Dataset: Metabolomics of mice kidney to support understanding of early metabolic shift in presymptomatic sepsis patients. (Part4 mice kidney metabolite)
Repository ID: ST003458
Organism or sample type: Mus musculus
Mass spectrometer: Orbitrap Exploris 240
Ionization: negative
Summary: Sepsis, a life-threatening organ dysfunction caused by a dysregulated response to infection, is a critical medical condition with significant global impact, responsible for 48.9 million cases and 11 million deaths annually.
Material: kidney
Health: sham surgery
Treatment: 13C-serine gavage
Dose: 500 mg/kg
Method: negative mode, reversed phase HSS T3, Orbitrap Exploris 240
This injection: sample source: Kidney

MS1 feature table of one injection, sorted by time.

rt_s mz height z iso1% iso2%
525 205.883 5.4e4 - - -
525 190.934 5.4e4 - - -
525 295.882 5.0e4 - - -
525 229.862 4.9e4 - - -
525 678.796 4.8e4 - - -
525 142.929 4.7e4 - - -
525 187.873 4.6e4 - - -
525 657.749 4.6e4 - - -
525 222.901 4.6e4 - - -
525 410.812 4.6e4 - - -
525 199.851 4.5e4 - - -
525 162.934 4.4e4 - - -
525 87.925 4.0e4 - - -
525 342.824 3.8e4 - - -
525 305.860 3.8e4 - - -
525 175.910 3.7e4 - - -
525 250.884 3.7e4 - - -
525 349.867 4.6e4 - - -
526 297.925 4.0e4 - - -
527 300.920 1.1e5 - - -
527 98.907 4.7e4 - - -
528 693.211 2.7e5 - - -
528 559.176 2.4e5 - - -
528 624.215 2.0e5 - - -
528 527.275 1.8e5 1 34 -
528 574.144 1.2e5 - - -
528 570.209 9.6e4 - - -
528 569.306 9.0e4 - - -
528 102.934 7.6e4 - - -
528 217.952 7.1e4 - - -
528 616.271 6.8e4 - - -
528 187.098 5.4e4 - - -
528 421.227 3.1e5 1 26 -
528 913.586 2.8e5 1 78 -
528 494.229 2.3e5 - - -
528 265.148 2.2e5 - - -
528 737.497 1.8e5 1 41 -
528 530.205 1.7e5 - - -
528 822.611 1.7e5 - - -
528 203.087 1.6e5 - - -
528 188.942 1.6e5 - - -
528 620.222 1.6e5 1 42 -
528 553.211 1.5e5 - - -
528 627.150 1.4e5 - - -
528 709.466 1.4e5 - - -
528 647.205 1.3e5 - - -
528 93.957 1.1e5 - - -
528 833.540 1.0e5 - - -
528 935.511 1.0e5 1 87 -
528 131.944 9.0e4 - - -
528 683.255 8.6e4 - - -
528 509.235 8.6e4 - - -
528 102.828 8.2e4 - - -
528 557.197 7.7e4 - - -
528 293.179 7.6e4 - - -
528 561.175 7.3e4 - - -
528 353.200 7.2e4 - - -
528 114.329 7.1e4 - - -
528 186.934 7.0e4 - - -
528 727.149 6.9e4 - - -
528 755.181 6.5e4 - - -
528 649.132 6.5e4 - - -
528 203.074 6.4e4 - - -
528 501.317 6.1e4 - - -
528 186.113 5.6e4 - - -
528 248.922 5.2e4 - - -
529 496.284 2.8e5 - - -
529 565.239 2.3e5 1 47 -
529 609.251 2.2e5 1 36 -
529 523.289 2.2e5 - - -
529 539.172 2.2e5 - - -
529 91.626 2.0e5 - - -
529 906.541 1.9e5 - - -
529 598.239 1.8e5 - - -
529 501.202 1.7e5 - - -
529 110.976 1.7e5 - - -
529 255.929 1.5e5 - - -
529 560.182 1.5e5 - - -
529 390.906 1.2e5 - - -
529 945.522 1.1e5 - - -
529 185.947 9.0e4 - - -
529 91.004 8.7e4 - - -
529 751.513 8.1e4 - - -
529 687.194 6.4e4 - - -
529 141.936 4.9e4 - - -
529 126.905 4.4e4 - - -
530 615.268 2.4e5 - - -
530 134.865 2.3e5 - - -
530 455.187 2.1e5 - - -
530 113.989 1.5e5 - - -
530 715.201 1.3e5 - - -
530 692.204 1.2e5 - - -
530 703.166 1.2e5 - - -
530 469.264 1.2e5 - - -
530 157.931 1.2e5 - - -
530 572.147 1.1e5 - - -
530 376.891 1.1e5 - - -
530 695.211 1.0e5 - - -
530 146.966 9.6e4 - - -
530 647.132 9.3e4 - - -
530 313.165 8.5e4 - - -
530 495.267 7.6e4 - - -
530 136.863 7.2e4 - - -
530 726.151 6.8e4 - - -
530 101.981 6.8e4 - - -
530 611.155 6.7e4 - - -
530 629.220 5.6e4 - - -
530 152.978 5.3e4 - - -
530 544.204 4.4e4 - - -
530 547.204 3.0e5 - - -
530 548.195 2.9e5 1 44 -
530 725.148 1.8e5 3 125 -
530 445.149 1.8e5 - - -
530 403.953 1.5e5 - - -
530 377.162 1.5e5 - - -
530 761.197 1.2e5 - - -
530 677.237 1.1e5 - - -
530 793.136 9.9e4 - - -
530 694.214 9.7e4 - - -
530 229.937 8.6e4 - - -
530 573.218 7.0e4 - - -
531 569.206 1.7e5 - - -
531 446.161 1.5e5 - - -
531 300.067 1.1e5 - - -
531 171.947 8.6e4 - - -
531 114.949 4.5e4 - - -
531 284.878 4.1e4 - - -
532 436.132 9.7e4 - - -
532 263.866 4.2e4 - - -
533 223.900 8.5e4 - - -
533 98.907 4.3e4 - - -
534 330.899 3.8e4 - - -
534 175.962 5.2e4 - - -
534 219.845 5.0e4 - - -
535 191.932 5.3e4 - - -
535 393.894 4.4e4 - - -
535 106.944 4.2e4 - - -
535 121.923 4.0e4 - - -
536 119.908 3.2e5 - - -
536 229.862 5.0e4 - - -
536 425.170 3.9e4 - - -
536 87.925 3.8e4 - - -
536 379.156 2.8e5 - - -
536 544.998 1.4e5 1 44 31
536 200.859 1.3e5 - - -
536 530.024 8.5e4 - - -
536 511.962 7.9e4 - - -
536 525.086 7.7e4 - - -
536 600.007 7.5e4 - - -
536 225.798 5.7e4 - - -
536 518.040 5.0e4 - - -
536 515.131 5.0e4 - - -
536 513.959 4.5e4 - - -
536 235.827 4.5e4 - - -
536 199.851 4.4e4 - - -
536 212.921 4.1e4 - - -
536 342.854 4.0e4 - - -
537 447.144 1.2e5 - - -
537 457.099 9.9e4 - - -
537 104.929 4.5e4 - - -
537 84.991 4.5e4 - - -
537 146.884 4.2e4 - - -
537 171.879 3.8e4 - - -
538 396.146 8.8e4 - - -
538 661.062 5.4e4 - - -
538 182.902 4.1e4 - - -
538 380.159 4.9e4 - - -
538 316.801 4.9e4 - - -
538 353.849 4.2e4 - - -
538 209.919 3.8e4 - - -
538 346.863 3.8e4 - - -
539 295.881 5.0e4 - - -
539 619.766 4.3e4 - - -
539 271.874 4.3e4 - - -
540 222.901 4.3e4 - - -
540 305.860 4.2e4 - - -
540 417.849 3.8e4 - - -
540 204.018 3.8e4 - - -
540 141.936 3.8e4 - - -
541 293.179 4.0e4 - - -
542 190.888 4.1e4 - - -
543 421.188 5.5e4 - - -
543 489.175 5.1e4 - - -
543 289.895 4.2e4 - - -
543 175.961 4.0e4 - - -
544 408.101 1.7e5 - - -
544 418.130 1.0e5 - - -
544 398.072 1.0e5 - - -
544 400.069 7.2e4 - - -
544 410.097 5.3e4 - - -
544 431.107 4.8e4 - - -
544 492.166 4.3e4 - - -
544 325.907 3.7e4 - - -
544 482.138 1.1e5 - - -
544 593.099 4.4e4 - - -
545 495.115 2.1e5 1 30 35
545 459.139 2.0e5 1 34 -
545 514.148 1.2e5 - - -
545 383.221 7.6e4 - - -
545 550.125 6.2e4 - - -
545 738.022 5.8e4 - - -
545 476.103 5.4e4 - - -
545 510.083 5.1e4 - - -
545 434.137 4.4e4 - - -
545 480.139 4.4e4 - - -
545 508.086 4.3e4 - - -
545 444.166 4.1e4 - - -
545 191.932 3.9e4 - - -
545 470.113 3.9e4 - - -
546 115.921 2.4e5 - - -
546 120.908 4.5e4 - - -
546 142.929 4.4e4 - - -
546 215.934 3.9e4 - - -
546 132.923 3.7e4 - - -
546 498.104 4.0e4 - - -
548 367.906 8.7e4 - - -
548 532.220 1.5e5 - - -
548 542.249 1.5e5 - - -
548 522.192 6.9e4 - - -
548 349.867 4.7e4 - - -
550 489.214 2.2e5 - - -
550 557.202 1.3e5 - - -
550 462.878 9.1e4 - - -
550 384.874 4.1e4 - - -
550 199.887 3.9e4 - - -
550 506.204 1.0e5 - - -
550 223.900 7.1e4 - - -
550 274.859 5.3e4 - - -
550 567.157 5.0e4 - - -
550 390.873 4.5e4 - - -
550 210.867 4.3e4 - - -
550 263.866 4.1e4 - - -
550 161.894 3.8e4 - - -
551 222.841 4.9e4 - - -
551 131.935 4.5e4 - - -
551 465.214 3.8e4 - - -
551 374.132 3.8e4 - - -
552 92.920 6.0e4 - - -
552 384.935 5.9e4 - - -
552 271.228 4.7e4 - - -
552 151.884 4.6e4 - - -
552 754.740 4.2e4 - - -
552 489.826 4.1e4 - - -
552 205.014 5.8e4 - - -
553 219.951 1.0e5 - - -
553 416.150 5.1e4 - - -
554 327.831 4.6e4 - - -
554 538.801 3.6e4 - - -
554 598.854 4.7e4 - - -
555 480.103 1.0e5 - - -
555 219.952 9.3e4 - - -
555 510.132 8.4e4 - - -
555 470.074 6.1e4 - - -
555 622.761 5.4e4 - - -
555 738.767 3.7e4 - - -
556 421.078 1.7e5 - - -
556 709.991 1.4e5 1 27 -
556 418.130 1.4e5 - - -
556 430.130 1.3e5 - - -
556 373.204 1.2e5 - - -
556 102.932 8.7e4 - - -
556 520.161 8.5e4 - - -
556 423.075 7.3e4 - - -
556 136.892 7.0e4 - - -
556 431.107 7.0e4 - - -
556 564.060 6.1e4 - - -
556 197.924 5.5e4 - - -
556 434.049 5.2e4 - - -
556 500.104 4.7e4 - - -
556 288.936 4.5e4 - - -
556 284.878 4.4e4 - - -
556 355.158 4.3e4 - - -
556 425.170 4.2e4 - - -
556 550.799 3.9e4 - - -
556 102.942 3.9e4 - - -
556 365.884 3.6e4 - - -
557 223.902 9.3e4 - - -
557 699.962 8.0e4 - - -
557 519.778 4.3e4 - - -
557 309.174 3.6e4 - - -
558 276.874 4.4e4 - - -
558 209.919 3.7e4 - - -
559 250.145 6.7e4 - - -
559 176.949 3.7e4 - - -
559 371.292 6.4e4 - - -
559 622.707 5.0e4 - - -
559 257.919 4.3e4 - - -
559 250.884 3.8e4 - - -
559 324.908 3.7e4 - - -
560 398.887 4.7e4 - - -
560 121.923 4.1e4 - - -
560 426.829 4.1e4 - - -
561 380.922 5.1e4 - - -
561 624.754 4.8e4 - - -
561 660.824 4.5e4 - - -
561 302.874 3.6e4 - - -
561 686.751 6.8e4 - - -
561 530.867 6.2e4 - - -
561 756.740 3.7e4 - - -
562 462.878 7.5e4 - - -
562 610.809 4.9e4 - - -
563 417.849 4.0e4 - - -
563 515.301 3.7e4 - - -
563 191.932 4.9e4 - - -
563 429.154 4.1e4 - - -
564 515.201 1.1e5 - - -
564 361.166 6.7e4 - - -
564 330.827 4.6e4 - - -
565 529.305 3.0e5 1 32 -
565 529.147 5.9e4 - - -
565 155.897 3.8e4 - - -
565 393.172 3.1e5 1 23 -
565 483.169 1.5e5 - - -
565 461.159 1.3e5 - - -
565 794.085 1.3e5 1 44 29
565 539.102 9.6e4 - - -
565 410.162 9.4e4 - - -
565 471.115 9.2e4 - - -
565 675.078 7.7e4 - - -
565 607.090 6.3e4 - - -
565 554.168 5.5e4 - - -
565 305.870 3.7e4 - - -
565 223.951 3.6e4 - - -
566 505.172 1.8e5 1 26 34
566 560.182 6.4e4 - - -
566 784.056 5.7e4 - - -
566 302.874 3.9e4 - - -
566 136.984 3.8e4 - - -
567 484.163 3.1e5 1 29 20
567 457.298 6.6e4 - - -
567 666.060 5.6e4 - - -
567 570.211 4.8e4 - - -
567 541.149 4.4e4 - - -
567 518.143 8.1e4 - - -
567 471.837 5.9e4 - - -
567 648.154 4.7e4 - - -
567 556.165 4.7e4 - - -
567 495.195 4.6e4 - - -
567 480.171 4.4e4 - - -
567 178.911 3.9e4 - - -
568 502.224 2.0e5 1 31 -
568 304.909 9.5e4 - - -
568 520.140 7.4e4 - - -
569 573.332 2.0e5 1 35 -
569 496.790 4.7e4 - - -
569 464.803 4.5e4 - - -
569 564.197 7.8e4 - - -
570 339.807 4.8e4 - - -
570 266.896 3.8e4 - - -
571 210.867 3.8e4 - - -
571 617.358 1.3e5 1 34 -
573 223.902 9.8e4 - - -
573 462.878 8.2e4 - - -
573 591.987 3.9e4 - - -
573 202.929 3.9e4 - - -
574 661.384 8.2e4 - - -
574 426.829 4.1e4 - - -
575 324.835 4.2e4 - - -
575 199.887 3.8e4 - - -
576 582.881 4.4e4 - - -
576 149.004 3.8e4 - - -
576 705.410 4.8e4 - - -
577 175.910 4.4e4 - - -
578 309.857 5.0e4 - - -
578 223.901 9.2e4 - - -
578 216.883 4.7e4 - - -
578 294.880 4.0e4 - - -
580 425.170 3.9e4 - - -
580 186.853 3.9e4 - - -
581 223.901 1.1e5 - - -
584 489.826 4.6e4 - - -
584 619.767 3.8e4 - - -
584 525.772 3.8e4 - - -
584 754.740 3.7e4 - - -
585 257.919 3.8e4 - - -
585 224.909 3.8e4 - - -
586 312.836 1.2e5 - - -
586 219.951 1.0e5 - - -
586 346.863 3.9e4 - - -
587 199.851 4.2e4 - - -
588 349.903 4.0e4 - - -
588 619.766 3.8e4 - - -
590 89.941 3.8e4 - - -
590 544.819 4.1e4 - - -
590 131.935 3.8e4 - - -
591 87.925 3.8e4 - - -
594 312.851 6.5e4 - - -
594 622.707 4.4e4 - - -
594 417.849 3.8e4 - - -
594 624.754 3.8e4 - - -
595 229.862 4.5e4 - - -
595 173.876 4.3e4 - - -
596 219.951 1.0e5 - - -
596 215.934 5.6e4 - - -
596 284.878 5.4e4 - - -
596 201.859 5.2e4 - - -
596 304.916 4.4e4 - - -
596 357.922 4.3e4 - - -
596 102.942 4.3e4 - - -
596 162.934 3.8e4 - - -
